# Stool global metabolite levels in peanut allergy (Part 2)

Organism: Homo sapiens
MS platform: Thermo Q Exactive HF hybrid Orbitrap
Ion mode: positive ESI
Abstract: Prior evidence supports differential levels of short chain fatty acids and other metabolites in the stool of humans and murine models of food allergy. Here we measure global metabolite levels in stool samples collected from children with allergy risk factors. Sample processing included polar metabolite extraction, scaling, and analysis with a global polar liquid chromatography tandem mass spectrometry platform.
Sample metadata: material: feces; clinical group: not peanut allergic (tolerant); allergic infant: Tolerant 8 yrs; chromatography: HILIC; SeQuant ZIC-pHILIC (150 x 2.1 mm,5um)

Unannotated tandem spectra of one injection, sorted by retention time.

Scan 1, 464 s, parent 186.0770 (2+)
1. 68.0503 51
2. 69.0455 19
3. 84.0451 100
4. 87.0559 94
5. 112.0763 18
6. 114.0554 41
7. 115.0504 30
8. 122.0603 32
9. 130.0501 49
10. 140.0706 21
11. 140.0822 53
12. 142.0499 48
13. 158.0926 42
14. 168.0789 21

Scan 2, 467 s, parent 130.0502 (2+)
1. 84.0815 100

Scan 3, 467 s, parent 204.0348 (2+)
1. 56.0504 3
2. 57.0344 4
3. 68.0503 23
4. 82.0658 3
5. 84.0451 55
6. 94.0658 8
7. 112.0761 5
8. 114.0553 15
9. 130.0500 19
10. 140.0704 6
11. 142.0499 22
12. 158.0811 3
13. 168.0655 4
14. 186.0762 100

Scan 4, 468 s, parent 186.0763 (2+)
1. 57.0343 3
2. 68.0503 17
3. 84.0451 36
4. 87.0559 4
5. 94.0657 2
6. 112.0761 6
7. 114.0553 17
8. 130.0501 19
9. 140.0707 8
10. 140.0822 2
11. 142.0500 20
12. 158.0929 2
13. 168.0642 2
14. 186.0737 100

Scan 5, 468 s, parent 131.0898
1. 83.0690 2
2. 84.0815 22
3. 85.0847 100
4. 131.0900 59

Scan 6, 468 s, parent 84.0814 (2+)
1. 56.0504 2
2. 82.0658 6
3. 84.0814 100

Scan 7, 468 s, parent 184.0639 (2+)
1. 58.0662 2
2. 60.0816 12
3. 86.0975 3
4. 104.1075 68
5. 184.0638 100

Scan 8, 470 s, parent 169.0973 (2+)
1. 95.0692 3
2. 106.0660 3
3. 124.0762 3
4. 134.0603 36
5. 152.0707 100
6. 169.0972 20

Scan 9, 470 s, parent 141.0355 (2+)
1. 68.0503 3
2. 81.0454 56
3. 95.0610 24
4. 123.0556 100

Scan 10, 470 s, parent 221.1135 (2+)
1. 68.9713 5
2. 78.2618 5
3. 81.0341 24
4. 81.7810 5
5. 84.0451 31
6. 85.4986 5
7. 85.5371 5
8. 85.5429 7
9. 98.5143 5
10. 131.4995 5
11. 142.0499 5
12. 175.0871 5
13. 186.0760 70
14. 204.0865 100

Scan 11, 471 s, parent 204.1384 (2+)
1. 57.0343 3
2. 68.0503 16
3. 82.0660 3
4. 84.0451 41
5. 94.0660 4
6. 112.0762 4
7. 114.0553 14
8. 130.0500 22
9. 140.0706 8
10. 142.0500 23
11. 158.0821 3
12. 168.0657 5
13. 186.0762 100

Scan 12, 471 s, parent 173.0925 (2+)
1. 61.0291 2
2. 68.0504 3
3. 81.0455 22
4. 82.0532 3
5. 83.0609 4
6. 86.0971 41
7. 95.0609 37
8. 109.0764 13
9. 111.0558 3
10. 125.0713 5
11. 132.1019 18
12. 137.0710 19
13. 155.0815 28
14. 173.0922 100

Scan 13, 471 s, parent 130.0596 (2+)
1. 84.0815 100

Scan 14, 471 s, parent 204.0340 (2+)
1. 57.0343 3
2. 68.0503 16
3. 82.0661 2
4. 84.0451 44
5. 94.0658 5
6. 112.0761 5
7. 114.0553 14
8. 130.0500 19
9. 140.0707 6
10. 142.0500 22
11. 158.0809 2
12. 168.0658 5
13. 186.0763 100

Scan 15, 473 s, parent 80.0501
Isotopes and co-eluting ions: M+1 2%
1. 53.0395 2
2. 80.0502 100

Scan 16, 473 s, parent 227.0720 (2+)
1. 67.0550 1
2. 79.0548 2
3. 84.0815 46
4. 85.0656 7
5. 91.0550 1
6. 131.0860 3
7. 149.0964 3
8. 167.1069 3
9. 191.1061 4
10. 209.0927 2
11. 209.1184 5
12. 227.0721 100

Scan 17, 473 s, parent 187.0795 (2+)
1. 68.0502 7
2. 69.0536 6
3. 70.0659 7
4. 84.0450 13
5. 85.0483 13
6. 114.0551 5
7. 115.0588 9
8. 116.0708 20
9. 130.0499 6
10. 131.0536 9
11. 141.0745 5
12. 142.0501 5
13. 143.0535 13
14. 187.0792 100

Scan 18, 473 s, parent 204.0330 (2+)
1. 68.0503 4
2. 84.0450 13
3. 114.0553 8
4. 130.0500 19
5. 140.0706 5
6. 142.0499 20
7. 158.0817 3
8. 168.0653 4
9. 186.0762 100

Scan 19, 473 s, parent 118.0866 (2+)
1. 58.0660 7
2. 59.0738 6
3. 72.0815 100
4. 118.0865 66

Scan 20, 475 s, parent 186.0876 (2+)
1. 56.0504 5
2. 57.0344 10
3. 68.0503 45
4. 82.0660 4
5. 84.0451 100
6. 94.0657 6
7. 96.0450 5
8. 112.0760 16
9. 114.0553 49
10. 130.0501 59
11. 140.0707 26
12. 142.0500 67
13. 156.0650 3
14. 168.0652 5

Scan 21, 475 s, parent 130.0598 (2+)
1. 84.0815 100

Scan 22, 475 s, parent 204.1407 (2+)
1. 56.0503 3
2. 57.0343 3
3. 68.0502 20
4. 82.0658 3
5. 84.0450 51
6. 94.0658 6
7. 112.0760 5
8. 114.0552 15
9. 130.0500 21
10. 140.0706 7
11. 142.0500 23
12. 158.0807 2
13. 168.0656 5
14. 186.0761 100

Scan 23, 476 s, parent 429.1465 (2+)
1. 226.0687 100

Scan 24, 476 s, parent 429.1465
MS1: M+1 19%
1. 226.0687 100

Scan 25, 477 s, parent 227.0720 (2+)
1. 67.0552 4
2. 79.0549 3
3. 84.0815 47
4. 85.0655 11
5. 91.0547 4
6. 131.0854 5
7. 145.1017 3
8. 149.0958 5
9. 163.1124 3
10. 167.1071 6
11. 191.1066 8
12. 209.0925 3
13. 209.1181 9
14. 227.0721 100

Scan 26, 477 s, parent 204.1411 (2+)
1. 68.0503 8
2. 84.0451 25
3. 94.0657 2
4. 112.0761 3
5. 114.0553 9
6. 130.0500 22
7. 140.0706 6
8. 142.0500 20
9. 158.0805 2
10. 168.0656 4
11. 186.0762 100

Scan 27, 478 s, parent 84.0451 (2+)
1. 56.0504 34
2. 82.0658 100
3. 84.0452 73

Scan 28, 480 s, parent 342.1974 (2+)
1. 68.0503 7
2. 74.0875 3
3. 84.0451 19
4. 85.0290 4
5. 92.1108 10
6. 112.0765 3
7. 114.0557 6
8. 130.0502 3
9. 139.1192 8
10. 142.0501 3
11. 145.0495 5
12. 163.0602 3
13. 186.0763 29
14. 204.0868 100

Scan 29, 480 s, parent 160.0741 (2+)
1. 70.0658 9
2. 95.0372 40
3. 95.0609 24
4. 96.0450 27
5. 96.0688 73
6. 98.0604 8
7. 114.0918 9
8. 122.0605 13
9. 123.0684 22
10. 124.0870 9
11. 137.0709 27
12. 138.0795 14
13. 142.0862 12
14. 160.0739 100

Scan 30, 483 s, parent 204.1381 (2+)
1. 57.0342 2
2. 68.0503 16
3. 82.0658 3
4. 84.0451 42
5. 94.0658 5
6. 96.0448 2
7. 112.0760 5
8. 114.0553 14
9. 130.0500 18
10. 140.0708 6
11. 142.0499 20
12. 158.0817 3
13. 168.0657 5
14. 186.0762 100

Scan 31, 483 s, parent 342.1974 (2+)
1. 68.0503 6
2. 74.0874 3
3. 84.0451 20
4. 85.0291 4
5. 92.1108 9
6. 114.0552 7
7. 127.0393 3
8. 130.0497 4
9. 139.1190 7
10. 142.0497 4
11. 145.0498 7
12. 163.0605 2
13. 186.0761 32
14. 204.0867 100

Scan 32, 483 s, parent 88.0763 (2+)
1. 68.0504 1
2. 70.0659 27
3. 81.6653 1
4. 85.4194 1
5. 85.4579 1
6. 88.0763 100

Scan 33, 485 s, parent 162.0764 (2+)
1. 55.0189 9
2. 56.0505 11
3. 58.0661 8
4. 62.0610 11
5. 84.0450 46
6. 98.0606 25
7. 101.0241 9
8. 116.0709 42
9. 116.1075 10
10. 126.0551 100
11. 130.0499 20
12. 144.0656 98
13. 145.0496 7
14. 162.0761 24

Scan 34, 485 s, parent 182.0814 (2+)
1. 67.0551 3
2. 87.0447 67
3. 94.0657 7
4. 96.0450 94
5. 109.0765 11
6. 112.0397 2
7. 136.0756 3
8. 136.0872 3
9. 154.0974 4
10. 182.0793 100

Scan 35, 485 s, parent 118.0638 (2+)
1. 72.0816 100

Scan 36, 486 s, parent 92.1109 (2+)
1. 54.1269 6
2. 61.0652 12
3. 74.0874 88
4. 75.4520 6
5. 78.6679 7
6. 78.7994 7
7. 78.8473 9
8. 82.4381 9
9. 86.2969 7
10. 86.3678 7
11. 86.4901 7
12. 92.1109 100
13. 96.7796 7
14. 97.5286 6

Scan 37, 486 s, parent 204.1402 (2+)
1. 68.0503 13
2. 84.0451 37
3. 94.0655 4
4. 112.0761 4
5. 114.0552 13
6. 130.0500 22
7. 140.0703 6
8. 142.0500 22
9. 168.0652 6
10. 186.0762 100

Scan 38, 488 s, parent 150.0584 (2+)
1. 56.0504 72
2. 61.0115 50
3. 74.0245 5
4. 74.0609 5
5. 84.0451 2
6. 85.0292 2
7. 87.0270 7
8. 102.0555 22
9. 104.0534 100
10. 133.0319 70
11. 150.0583 20

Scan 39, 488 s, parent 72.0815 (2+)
1. 56.0504 2
2. 57.0582 3
3. 70.0660 10
4. 72.0816 100

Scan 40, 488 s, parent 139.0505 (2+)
1. 66.0347 4
2. 68.0502 2
3. 74.0874 7
4. 92.1108 64
5. 93.0453 28
6. 95.0610 14
7. 97.0404 2
8. 121.0399 55
9. 139.0503 100

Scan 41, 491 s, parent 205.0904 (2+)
1. 68.0502 6
2. 69.0536 6
3. 84.0451 17
4. 85.0484 18
5. 115.0582 6
6. 118.0653 25
7. 130.0502 8
8. 131.0536 13
9. 143.0537 14
10. 143.0730 6
11. 146.0600 24
12. 187.0796 94
13. 188.0707 100
14. 205.0902 22

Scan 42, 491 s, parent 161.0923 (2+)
1. 72.0813 2
2. 78.1189 2
3. 78.1768 3
4. 78.1819 2
5. 81.6939 3
6. 81.7382 2
7. 85.4478 3
8. 85.4540 3
9. 90.0555 100
10. 100.0761 33
11. 115.0868 21
12. 115.0952 15
13. 143.0816 3
14. 161.0910 67

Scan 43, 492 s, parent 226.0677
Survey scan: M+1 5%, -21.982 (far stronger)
1. 95.0601 1
2. 97.0768 2
3. 180.1021 2
4. 208.0598 1
5. 226.0688 100

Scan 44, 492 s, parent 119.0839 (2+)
1. 72.0816 28
2. 73.0849 100

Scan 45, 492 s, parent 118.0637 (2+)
1. 72.0816 100

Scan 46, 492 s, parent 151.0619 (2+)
1. 56.0504 55
2. 57.0537 62
3. 61.0115 43
4. 62.0110 10
5. 62.0149 29
6. 87.0271 5
7. 88.0304 8
8. 102.0554 8
9. 103.0589 23
10. 104.0533 30
11. 105.0572 100
12. 133.0324 8
13. 134.0354 96
14. 151.0621 31

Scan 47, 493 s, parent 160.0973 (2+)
1. 70.0659 19
2. 95.0373 5
3. 95.0610 3
4. 96.0449 4
5. 96.0688 11
6. 96.0812 3
7. 114.0917 100
8. 123.0677 3
9. 137.0712 3
10. 142.0866 4
11. 160.0969 83

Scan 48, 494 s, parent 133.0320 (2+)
1. 53.0393 5
2. 57.0343 4
3. 58.9959 10
4. 61.0115 61
5. 72.0036 4
6. 74.9906 5
7. 75.0269 4
8. 85.0115 6
9. 85.0292 13
10. 87.0270 100
11. 87.1004 17
12. 105.0011 5
13. 105.0371 7
14. 133.0320 77

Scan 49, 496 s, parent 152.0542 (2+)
1. 56.0504 87
2. 61.0115 6
3. 63.0073 54
4. 73.0656 9
5. 74.0245 5
6. 74.0608 8
7. 89.0226 6
8. 102.0555 26
9. 104.0531 9
10. 106.0490 100
11. 134.0603 11
12. 135.0275 74
13. 135.1019 6
14. 152.0545 24

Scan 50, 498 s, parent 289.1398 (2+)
1. 121.0764 2
2. 132.0685 2
3. 133.0762 5
4. 134.0838 2
5. 145.0762 3
6. 147.0915 4
7. 159.0914 2
8. 175.0868 3
9. 193.0972 2
10. 217.0974 5
11. 235.1077 4
12. 253.1181 4
13. 271.1287 11
14. 289.1395 100

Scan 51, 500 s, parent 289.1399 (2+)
1. 121.0765 2
2. 131.0606 2
3. 133.0760 5
4. 134.0841 2
5. 145.0764 3
6. 147.0916 4
7. 159.0921 2
8. 175.0870 3
9. 193.0973 2
10. 217.0974 5
11. 235.1077 4
12. 253.1185 4
13. 271.1289 10
14. 289.1396 100

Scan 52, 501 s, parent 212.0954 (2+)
1. 58.0660 5
2. 59.0500 1
3. 72.0815 4
4. 83.0609 1
5. 84.0816 1
6. 87.0449 1
7. 88.0765 1
8. 90.0920 3
9. 123.0114 3
10. 126.0552 2
11. 168.0687 1
12. 194.0816 1
13. 212.0951 100

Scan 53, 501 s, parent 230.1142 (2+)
1. 68.0503 1
2. 70.0659 18
3. 71.0499 2
4. 86.0609 1
5. 90.0557 1
6. 113.0714 1
7. 115.0868 2
8. 124.0402 1
9. 141.0664 1
10. 159.0759 2
11. 184.1084 4
12. 212.1046 2
13. 213.0879 1
14. 230.1141 100

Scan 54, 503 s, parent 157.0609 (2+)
1. 82.0533 20
2. 83.0611 22
3. 111.0557 100
4. 157.0609 75

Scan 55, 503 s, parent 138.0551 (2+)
1. 63.0181 1
2. 65.0395 1
3. 67.0549 1
4. 78.0346 1
5. 91.0404 2
6. 92.0500 5
7. 93.0579 1
8. 94.0657 12
9. 96.0450 3
10. 110.0604 7
11. 138.0551 100

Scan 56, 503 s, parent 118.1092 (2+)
1. 72.0816 100

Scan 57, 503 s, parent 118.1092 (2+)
1. 72.0816 100

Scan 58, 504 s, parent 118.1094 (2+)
1. 72.0816 100

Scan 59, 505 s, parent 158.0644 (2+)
1. 60.0574 3
2. 82.0533 9
3. 83.0503 3
4. 83.0565 16
5. 83.0612 9
6. 84.0582 3
7. 84.0643 19
8. 111.0554 21
9. 112.0593 100
10. 140.0445 3
11. 158.0646 95

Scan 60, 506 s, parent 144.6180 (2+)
1. 60.0816 13
2. 72.0816 100
3. 84.0815 21
4. 112.0759 8
5. 121.9663 6
6. 130.0865 11
7. 144.6182 7

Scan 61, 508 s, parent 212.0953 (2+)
1. 58.0660 6
2. 59.0499 1
3. 70.0660 1
4. 72.0816 5
5. 88.0763 2
6. 90.0920 3
7. 123.0114 4
8. 168.0686 1
9. 212.0952 100

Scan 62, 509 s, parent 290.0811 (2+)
1. 61.0294 2
2. 74.0066 2
3. 81.0455 2
4. 98.0065 3
5. 111.0014 3
6. 113.0169 3
7. 125.0170 2
8. 154.0435 14
9. 200.0490 35
10. 212.0491 8
11. 254.0585 2
12. 272.0705 9
13. 272.1331 2
14. 290.0811 100

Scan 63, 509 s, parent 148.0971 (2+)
1. 56.0505 5
2. 58.0662 7
3. 74.0609 11
4. 76.0402 6
5. 78.2302 4
6. 84.0815 63
7. 85.3828 4
8. 85.4359 5
9. 86.0973 5
10. 102.0919 58
11. 104.0713 6
12. 121.7763 4
13. 130.0865 81
14. 148.0969 100

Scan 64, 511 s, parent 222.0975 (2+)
1. 56.0505 5
2. 60.0453 10
3. 69.0345 5
4. 80.0505 5
5. 84.0450 20
6. 96.0450 25
7. 97.0290 7
8. 98.0605 15
9. 126.0552 51
10. 138.0550 100
11. 144.0655 49
12. 168.0655 39
13. 186.0761 53
14. 204.0869 45

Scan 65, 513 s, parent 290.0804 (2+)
1. 74.0069 2
2. 81.0454 3
3. 98.0063 3
4. 111.0015 3
5. 113.0173 3
6. 122.0605 3
7. 125.0176 2
8. 154.0434 13
9. 166.0443 2
10. 200.0490 37
11. 212.0489 9
12. 254.0591 3
13. 272.0703 9
14. 290.0812 100

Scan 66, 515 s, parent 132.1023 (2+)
1. 69.0707 8
2. 86.0971 100
3. 87.0447 12
4. 114.0922 4
5. 132.1019 14

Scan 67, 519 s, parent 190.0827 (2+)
1. 56.0504 12
2. 59.0611 14
3. 85.0403 42
4. 88.0399 11
5. 101.0714 47
6. 116.0711 9
7. 130.0500 24
8. 131.0453 100
9. 144.0661 14
10. 144.1016 16
11. 145.0614 13
12. 147.0765 15
13. 172.0971 11
14. 173.0559 19

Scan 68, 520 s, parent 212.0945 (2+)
1. 58.0660 4
2. 59.0501 1
3. 72.0815 3
4. 80.0503 1
5. 87.0447 6
6. 88.0765 1
7. 90.0920 3
8. 108.0448 6
9. 123.0113 3
10. 126.0552 6
11. 168.0687 1
12. 194.0810 3
13. 212.0947 100

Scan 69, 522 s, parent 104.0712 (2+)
1. 58.0660 100
2. 61.0114 9
3. 75.0453 9
4. 75.0601 6
5. 77.9437 6
6. 78.3150 6
7. 78.3544 7
8. 78.3824 6
9. 78.6121 6
10. 85.6665 6
11. 86.0607 17
12. 87.0445 10
13. 104.0713 49
14. 121.7877 6

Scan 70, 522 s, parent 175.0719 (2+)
1. 60.0455 16
2. 70.0295 29
3. 74.0246 17
4. 78.7034 5
5. 84.0453 16
6. 87.0558 31
7. 88.0401 81
8. 99.0079 10
9. 116.0350 10
10. 129.0748 25
11. 130.0501 54
12. 133.0610 48
13. 140.0707 5
14. 158.0449 100

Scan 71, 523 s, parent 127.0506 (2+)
1. 81.0455 100
2. 127.0505 29

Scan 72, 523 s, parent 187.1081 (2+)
1. 70.0659 100
2. 116.0709 24
3. 128.0709 5
4. 141.1022 2
5. 187.1077 43

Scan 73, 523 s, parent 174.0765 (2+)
1. 70.0659 5
2. 71.0500 5
3. 82.0659 7
4. 84.0451 3
5. 84.0812 3
6. 86.0607 5
7. 100.0763 17
8. 128.0708 100
9. 128.1069 6
10. 156.0655 5
11. 174.0762 37

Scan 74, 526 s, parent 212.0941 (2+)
1. 58.0660 4
2. 59.0500 1
3. 72.0815 3
4. 80.0501 1
5. 87.0447 10
6. 88.0764 1
7. 90.0919 2
8. 108.0448 10
9. 123.0115 2
10. 126.0551 10
11. 168.0691 1
12. 194.0812 5
13. 212.0944 100

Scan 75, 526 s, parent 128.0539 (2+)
1. 81.0454 28
2. 82.0427 15
3. 82.0487 100
4. 100.0762 5
5. 128.0544 37

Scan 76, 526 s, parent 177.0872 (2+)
1. 70.0659 61
2. 71.0499 100
3. 83.0500 3
4. 85.3124 3
5. 88.0764 11
6. 99.0447 3
7. 111.0444 3
8. 114.0553 13
9. 116.0713 2
10. 117.0552 9
11. 131.0814 44
12. 134.0813 17
13. 160.0605 26
14. 177.0860 12

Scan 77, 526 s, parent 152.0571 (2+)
1. 59.0503 1
2. 73.0657 3
3. 78.8302 1
4. 82.3407 1
5. 89.0605 2
6. 106.0491 1
7. 109.0515 1
8. 110.0354 10
9. 128.0458 3
10. 134.0477 1
11. 134.0604 4
12. 135.0302 10
13. 135.1019 2
14. 152.0569 100

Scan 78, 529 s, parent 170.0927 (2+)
1. 56.0504 3
2. 68.0503 3
3. 81.0455 3
4. 83.0611 17
5. 96.0688 9
6. 97.0766 6
7. 109.0765 15
8. 124.0872 100
9. 170.0930 62

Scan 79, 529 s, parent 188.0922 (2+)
1. 70.0659 22
2. 71.0692 5
3. 82.0659 16
4. 100.0762 33
5. 115.0628 2
6. 117.0744 2
7. 128.0709 97
8. 142.0865 54
9. 146.0602 5
10. 152.0713 8
11. 170.0814 6
12. 188.0918 100

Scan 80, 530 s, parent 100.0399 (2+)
1. 54.1255 2
2. 55.0190 6
3. 55.0550 3
4. 56.0504 4
5. 72.0452 100
6. 78.7327 2
7. 82.0295 6
8. 82.5038 2
9. 83.0501 2
10. 83.0863 4
11. 86.3596 3
12. 90.0968 2
13. 100.0399 65
14. 107.8726 3

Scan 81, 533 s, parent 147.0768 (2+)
1. 58.9338 4
2. 64.9281 6
3. 69.0343 5
4. 77.9408 3
5. 83.0692 5
6. 86.0334 3
7. 86.0607 100
8. 86.1311 3
9. 86.2659 3
10. 86.3594 4
11. 101.0795 11
12. 121.7807 4
13. 123.9647 21
14. 132.4428 4

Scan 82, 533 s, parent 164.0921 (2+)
1. 56.0503 17
2. 70.0659 11
3. 72.0451 3
4. 72.0815 9
5. 74.0609 6
6. 82.0659 16
7. 85.5826 3
8. 100.0245 19
9. 100.0762 81
10. 118.0353 3
11. 118.0866 100
12. 128.0711 17
13. 146.0812 61
14. 164.0919 92

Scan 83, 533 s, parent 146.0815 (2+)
1. 72.0817 3
2. 82.0658 42
3. 84.0450 2
4. 100.0762 90
5. 128.0706 2
6. 146.0812 100

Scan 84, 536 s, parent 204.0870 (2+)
1. 60.0454 10
2. 68.0504 12
3. 84.0451 41
4. 96.0449 27
5. 98.0605 16
6. 126.0551 61
7. 130.0502 11
8. 138.0549 100
9. 142.0502 15
10. 144.0656 58
11. 158.0810 15
12. 168.0659 31
13. 186.0762 100
14. 204.0871 53

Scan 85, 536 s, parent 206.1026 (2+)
1. 56.0503 15
2. 58.0660 6
3. 68.0503 8
4. 84.0451 26
5. 85.0290 2
6. 96.0813 26
7. 124.0757 9
8. 132.0445 44
9. 142.0863 26
10. 160.0968 54
11. 170.0811 48
12. 178.0498 42
13. 188.0918 31
14. 206.1025 100

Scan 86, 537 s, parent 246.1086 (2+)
1. 70.0660 1
2. 71.0611 3
3. 87.0561 2
4. 90.0556 7
5. 127.0743 1
6. 132.0767 8
7. 140.0821 3
8. 152.0822 1
9. 184.0717 1
10. 186.0872 9
11. 228.0974 1
12. 229.1377 1
13. 246.1086 100

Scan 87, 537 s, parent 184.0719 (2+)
1. 55.0188 4
2. 68.0502 16
3. 69.0092 4
4. 70.0660 8
5. 96.0450 32
6. 112.0508 4
7. 114.0552 10
8. 122.0604 17
9. 136.0395 9
10. 138.0662 51
11. 154.0498 15
12. 166.0492 6
13. 166.0623 29
14. 184.0725 100

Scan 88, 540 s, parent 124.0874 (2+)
1. 56.0503 7
2. 59.0685 20
3. 77.0920 100
4. 83.0610 21
5. 97.0766 3
6. 124.0871 51

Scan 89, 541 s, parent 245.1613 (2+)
1. 70.0659 28
2. 71.0502 4
3. 72.0815 3
4. 84.0815 3
5. 112.0874 5
6. 115.0868 4
7. 116.0707 4
8. 158.0927 8
9. 175.1190 7
10. 185.1290 4
11. 186.1126 9
12. 199.1443 3
13. 228.1342 12
14. 245.1610 100

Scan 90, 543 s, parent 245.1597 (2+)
1. 70.0659 26
2. 71.0500 5
3. 72.0817 4
4. 84.0815 4
5. 112.0873 6
6. 115.0873 3
7. 116.0712 4
8. 158.0922 8
9. 175.1189 7
10. 185.1285 4
11. 186.1128 9
12. 199.1447 4
13. 228.1346 10
14. 245.1611 100

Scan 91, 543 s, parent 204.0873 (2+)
1. 60.0451 9
2. 68.0504 10
3. 84.0450 42
4. 96.0449 25
5. 97.0288 9
6. 98.0606 18
7. 126.0552 51
8. 130.0498 12
9. 138.0550 100
10. 144.0656 56
11. 158.0804 17
12. 168.0658 26
13. 186.0759 80
14. 204.0865 54
